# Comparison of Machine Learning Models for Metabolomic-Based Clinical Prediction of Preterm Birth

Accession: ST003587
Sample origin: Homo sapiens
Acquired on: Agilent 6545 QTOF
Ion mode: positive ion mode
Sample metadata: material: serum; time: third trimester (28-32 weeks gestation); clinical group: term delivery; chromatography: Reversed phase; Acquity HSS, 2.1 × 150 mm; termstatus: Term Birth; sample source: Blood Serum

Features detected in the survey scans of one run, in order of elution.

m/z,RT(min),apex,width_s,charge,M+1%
181.084,5.05,3.6e2,2,-,-
872.012,5.06,1.1e3,13,1,61
171.101,5.06,4.4e2,8,-,-
925.548,5.06,3.6e2,12,-,-
802.479,5.06,3.4e2,17,-,-
247.093,5.06,1.4e3,3,-,-
927.547,5.06,1.1e3,14,2,102
257.099,5.06,8.5e2,3,-,-
983.080,5.06,8.3e2,12,-,-
848.501,5.06,3.2e2,3,-,-
823.987,5.07,4.3e2,14,-,-
219.099,5.07,4.7e2,3,-,-
935.549,5.07,4.5e2,22,-,-
69.515,5.07,3.4e2,4,-,-
539.303,5.08,1.8e3,3,1,24
199.094,5.08,1.7e3,4,-,-
873.515,5.08,3.9e2,16,-,-
279.119,5.08,3.2e2,7,-,-
299.145,5.08,3.2e2,5,-,-
249.109,5.09,7.8e2,7,-,-
534.346,5.09,4.1e2,3,-,-
858.503,5.09,3.9e2,10,-,-
149.552,5.09,5.1e2,2,-,-
263.086,5.09,3.4e2,3,-,-
177.088,5.10,1.4e3,3,-,-
879.520,5.10,4.4e2,18,-,-
392.232,5.10,5.7e2,9,-,-
221.114,5.11,1.4e3,6,-,-
983.582,5.11,1.1e3,12,1,40
145.070,5.11,1.0e3,6,-,-
199.130,5.11,4.6e2,3,-,-
335.136,5.11,1.5e3,5,-,-
124.557,5.11,7.1e2,5,-,-
232.985,5.11,4.4e2,5,-,-
880.020,5.11,3.4e2,4,-,-
211.093,5.11,3.4e2,10,-,-
384.204,5.12,5.2e2,3,-,-
991.582,5.12,3.8e2,16,-,-
990.087,5.12,3.3e2,11,-,-
913.543,5.12,3.1e2,10,-,-
189.089,5.12,1.1e3,3,-,-
984.083,5.12,6.2e2,12,2,71
509.291,5.12,5.5e2,5,-,-
125.095,5.12,3.5e2,2,-,-
207.063,5.13,1.6e3,3,-,-
287.146,5.13,6.7e2,23,-,-
934.552,5.13,4.4e2,15,-,-
879.019,5.13,4.2e2,14,-,-
990.586,5.14,4.9e2,20,-,-
253.140,5.14,4.5e2,27,-,-
483.292,5.15,4.7e2,3,-,-
848.499,5.15,4.7e2,8,-,-
991.085,5.15,3.4e2,12,-,-
935.055,5.16,4.6e2,14,-,-
594.360,5.16,3.8e2,3,-,-
251.089,5.16,9.3e2,3,-,-
109.101,5.17,7.3e2,4,-,-
300.216,5.17,7.0e2,3,-,-
313.160,5.17,3.6e2,5,-,-
61.508,5.17,4.5e2,36,-,-
269.099,5.18,1.3e3,3,-,-
969.569,5.18,3.5e2,8,-,-
583.329,5.19,7.1e2,3,-,-
239.125,5.19,4.9e2,6,-,-
811.477,5.20,3.3e2,8,-,-
406.215,5.20,6.1e2,3,-,-
164.104,5.20,4.7e2,3,-,-
240.120,5.21,6.0e2,3,-,-
405.208,5.21,5.8e2,7,-,-
886.523,5.21,3.0e2,5,-,-
210.065,5.21,1.8e3,3,-,-
212.063,5.21,6.2e2,3,-,-
210.110,5.21,3.6e2,3,-,-
190.081,5.22,1.8e3,4,-,-
150.091,5.22,5.4e2,5,-,-
317.192,5.23,1.4e3,9,-,-
135.044,5.23,6.1e2,4,-,-
553.318,5.23,3.4e2,4,-,-
167.107,5.23,3.0e2,2,-,-
959.901,5.23,3.0e2,7,-,-
263.125,5.24,3.6e2,3,-,-
107.966,5.24,3.1e2,2,-,-
91.006,5.25,4.0e2,14,-,-
997.590,5.25,3.1e2,3,-,-
295.151,5.25,5.7e2,14,-,-
718.758,5.25,4.3e2,3,-,-
217.107,5.25,3.9e2,2,-,-
885.522,5.25,3.9e2,11,-,-
257.136,5.25,3.6e2,3,-,-
327.176,5.25,3.6e2,5,-,-
194.117,5.25,3.3e2,3,-,-
709.775,5.26,1.4e3,3,2,70
720.766,5.26,1.3e3,4,-,-
207.159,5.26,8.4e2,11,-,-
123.057,5.26,5.6e2,10,-,-
436.258,5.26,5.0e2,7,-,-
283.150,5.26,3.1e2,2,-,-
698.784,5.26,1.2e3,3,2,65
959.566,5.26,4.5e2,13,-,-
717.758,5.27,1.1e3,4,2,80
283.114,5.27,9.5e2,4,-,-
721.267,5.27,8.4e2,4,2,49
316.172,5.27,6.3e2,5,-,-
428.230,5.27,4.0e2,3,-,-
299.182,5.27,3.9e2,7,-,-
731.757,5.27,3.8e2,2,-,-
209.078,5.28,4.7e2,3,-,-
243.120,5.28,4.6e2,7,-,-
710.777,5.28,4.5e2,5,-,-
297.130,5.28,1.2e3,4,-,-
291.111,5.28,1.1e3,10,-,-
222.110,5.28,4.9e2,4,-,-
321.130,5.29,8.6e2,8,-,-
206.115,5.30,8.1e2,4,-,-
386.240,5.30,5.2e2,4,-,-
497.308,5.30,4.1e2,8,-,-
186.149,5.30,4.0e2,5,-,-
208.130,5.30,1.6e3,5,-,-
329.156,5.30,8.2e2,8,-,-
144.061,5.30,5.0e2,3,-,-
231.158,5.31,1.7e3,3,-,-
996.589,5.31,3.6e2,12,-,-
253.104,5.31,6.1e2,9,-,-
261.110,5.32,8.6e2,3,-,-
80.993,5.32,3.9e2,22,-,-
327.176,5.33,3.8e2,5,-,-
82.021,5.33,3.6e2,7,-,-
479.281,5.34,1.8e3,6,1,24
449.234,5.34,4.3e2,8,-,-
450.242,5.34,3.8e2,3,-,-
223.093,5.35,1.4e3,7,-,-
245.114,5.35,5.0e2,4,-,-
265.104,5.35,4.4e2,14,-,-
231.023,5.35,1.2e3,4,-,-
221.114,5.36,7.8e2,4,-,-
267.156,5.36,5.0e2,5,-,-
265.141,5.37,3.9e2,7,-,-
325.125,5.37,9.1e2,4,-,-
281.135,5.38,4.7e2,48,-,-
341.155,5.38,3.5e2,2,-,-
215.065,5.38,9.3e2,9,-,-
163.073,5.38,4.9e2,3,-,-
362.222,5.39,5.3e2,8,-,-
311.146,5.39,4.4e2,5,-,-
218.211,5.41,9.8e2,3,-,-
121.966,5.41,3.8e2,4,-,-
207.099,5.41,1.4e3,4,-,-
272.185,5.41,8.0e2,4,-,-
91.006,5.41,4.1e2,17,-,-
285.130,5.42,1.2e3,4,-,-
125.541,5.42,8.3e2,7,-,-
153.091,5.42,4.1e2,12,-,-
472.256,5.42,3.5e2,2,-,-
331.171,5.42,3.2e2,9,-,-
197.117,5.42,8.4e2,4,-,-
369.151,5.42,3.3e2,3,-,-
943.988,5.42,3.0e2,7,-,-
646.709,5.43,3.2e2,2,-,-
638.724,5.43,1.3e3,3,2,64
197.078,5.43,7.8e2,4,-,-
299.182,5.43,3.6e2,2,-,-
630.740,5.44,5.7e2,3,2,76
105.953,5.44,3.5e2,10,-,-
493.260,5.44,3.3e2,5,-,-
237.109,5.44,1.3e3,5,-,-
619.750,5.44,1.2e3,4,2,65
523.307,5.45,1.2e3,6,-,-
209.114,5.45,1.1e3,5,-,-
135.945,5.45,3.5e2,21,-,-
247.086,5.46,9.1e2,3,-,-
121.557,5.46,6.0e2,5,-,-
107.070,5.46,5.6e2,3,-,-
101.043,5.46,4.9e2,2,-,-
283.114,5.46,3.4e2,2,-,-
373.182,5.46,7.3e2,3,-,-
221.078,5.46,5.1e2,4,-,-
279.120,5.47,1.3e3,10,-,-
425.299,5.48,1.1e3,3,-,-
241.104,5.48,8.6e2,4,-,-
123.080,5.48,5.2e2,4,-,-
223.169,5.49,9.2e2,3,-,-
287.146,5.49,1.7e3,3,-,-
241.204,5.49,8.8e2,4,-,-
191.068,5.49,7.9e2,4,-,-
265.141,5.49,4.0e2,2,-,-
165.067,5.50,6.5e2,4,-,-
182.190,5.50,5.0e2,4,-,-
343.171,5.51,1.4e3,4,-,-
253.104,5.51,3.6e2,7,-,-
171.102,5.51,7.1e2,4,-,-
255.157,5.51,5.6e2,6,-,-
291.180,5.51,4.1e2,2,-,-
335.143,5.51,3.5e2,2,-,-
235.093,5.51,3.4e2,4,-,-
233.075,5.52,1.5e3,3,-,-
227.125,5.52,8.6e2,4,-,-
284.057,5.52,7.1e2,3,-,-
245.069,5.52,4.6e2,4,-,-
157.017,5.52,3.4e2,2,-,-
211.093,5.52,1.5e3,3,-,-
